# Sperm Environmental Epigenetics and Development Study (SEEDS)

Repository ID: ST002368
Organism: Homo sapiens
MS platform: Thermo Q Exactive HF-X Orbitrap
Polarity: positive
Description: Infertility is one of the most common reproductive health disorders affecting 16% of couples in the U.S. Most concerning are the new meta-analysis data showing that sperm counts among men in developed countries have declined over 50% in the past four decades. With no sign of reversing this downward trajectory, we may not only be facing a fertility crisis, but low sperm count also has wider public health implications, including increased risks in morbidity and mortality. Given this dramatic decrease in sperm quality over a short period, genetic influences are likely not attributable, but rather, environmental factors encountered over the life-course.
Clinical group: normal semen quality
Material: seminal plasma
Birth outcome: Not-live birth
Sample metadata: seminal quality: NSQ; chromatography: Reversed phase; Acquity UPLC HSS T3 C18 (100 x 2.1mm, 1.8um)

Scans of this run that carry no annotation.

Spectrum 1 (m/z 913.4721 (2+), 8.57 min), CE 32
	129.1024(564)
	136.0757(385)
	226.1224(304)
	233.1651(723)
	243.1456(290)
	244.0916(298)
	245.0764(246)
	261.1717(373)
	358.1624(227)
	389.2124(366)
	503.2555(544)
	649.2939(273)
	666.3207(999)
	667.3247(264)
	765.3883(503)
	870.4656(495)
	878.4749(257)
	904.9564(329)
	905.4083(238)
	913.4706(635)
	948.4631(211)
	1160.6244(246)

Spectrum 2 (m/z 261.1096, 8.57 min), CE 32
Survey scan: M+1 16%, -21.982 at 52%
	84.9593(17)
	101.9764(12)
	135.0120(18)
	153.0217(15)
	214.9593(13)
	261.1101(999)

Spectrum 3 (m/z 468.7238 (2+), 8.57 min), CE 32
	72.0808(92)
	81.0697(44)
	208.8818(46)
	212.1378(72)
	240.1345(65)
	280.9409(69)
	306.2079(35)
	308.9323(38)
	352.2106(173)
	382.2054(227)
	382.7119(48)
	403.2264(33)
	446.5840(35)
	446.7280(999)
	447.2306(387)
	450.2819(67)
	468.7268(238)
	870.4715(50)

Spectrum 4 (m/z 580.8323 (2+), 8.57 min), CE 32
	84.0447(94)
	86.0964(484)
	110.0713(331)
	116.0711(103)
	171.0761(137)
	183.1136(64)
	196.0605(563)
	201.1239(339)
	213.0870(123)
	239.1043(62)
	240.0988(68)
	381.1725(67)
	381.6680(77)
	402.2346(60)
	460.2782(162)
	503.2732(60)
	544.2983(87)
	545.2870(74)
	562.3127(999)
	563.3159(282)
	580.8322(668)
	932.5404(76)

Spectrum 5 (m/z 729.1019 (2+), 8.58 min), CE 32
	102.0554(65)
	110.0714(999)
	111.0743(75)
	113.4091(66)
	122.0719(86)
	129.1024(202)
	130.0496(112)
	136.0761(176)
	147.0752(137)
	195.0876(132)
	221.0990(65)
	302.7952(87)
	313.8882(71)
	348.5478(62)
	381.1701(136)
	410.7975(62)
	437.7144(100)
	722.3483(72)
	724.8872(101)
	729.0933(432)
	795.5131(67)

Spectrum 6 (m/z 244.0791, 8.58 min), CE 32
	84.9600(74)
	130.9432(96)
	181.9180(265)
	185.9105(169)
	199.1052(123)
	199.9264(85)
	200.0105(67)
	215.9607(82)
	229.9333(83)
	244.0777(999)

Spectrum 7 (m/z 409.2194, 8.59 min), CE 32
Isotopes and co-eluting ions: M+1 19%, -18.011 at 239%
	55.9181(10)
	86.0963(13)
	159.1618(11)
	391.2081(94)
	409.2205(999)

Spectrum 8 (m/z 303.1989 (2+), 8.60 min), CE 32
	57.8679(142)
	65.6400(144)
	84.9607(157)
	113.1181(182)
	127.0678(136)
	242.9258(209)
	257.1935(649)
	257.6935(313)
	270.9185(412)
	280.1978(999)
	280.6971(228)
	288.9274(523)
	523.4847(163)

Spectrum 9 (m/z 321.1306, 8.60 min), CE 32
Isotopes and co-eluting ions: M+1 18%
	84.0444(75)
	95.0849(59)
	104.1071(63)
	175.0290(51)
	175.1179(75)
	286.1476(69)
	321.1265(999)

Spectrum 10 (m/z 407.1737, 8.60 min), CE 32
	58.0149(130)
	72.0810(600)
	161.1197(169)
	218.1581(199)
	221.0871(193)
	236.1660(909)
	290.2117(624)
	336.2531(613)
	345.1349(511)
	361.1656(165)
	389.1674(807)
	390.2981(999)

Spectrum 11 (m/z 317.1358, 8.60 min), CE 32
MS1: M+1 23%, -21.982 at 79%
	143.0845(47)
	157.1056(54)
	200.8817(56)
	201.1294(48)
	281.1901(60)
	299.1313(57)
	299.1964(218)
	302.8065(64)
	317.1355(999)

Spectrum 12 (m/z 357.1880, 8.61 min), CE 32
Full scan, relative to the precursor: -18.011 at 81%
	52.0300(36)
	53.0564(42)
	54.0282(38)
	56.9706(47)
	67.0804(41)
	83.8763(43)
	102.9166(37)
	105.1100(33)
	127.9251(34)
	134.8295(41)
	146.1065(43)
	147.1143(41)
	164.8471(51)
	166.1254(42)
	192.0288(41)
	196.9437(39)
	201.8661(49)
	202.8684(44)
	220.8876(44)
	302.7631(47)
	328.2688(42)
	357.1933(999)
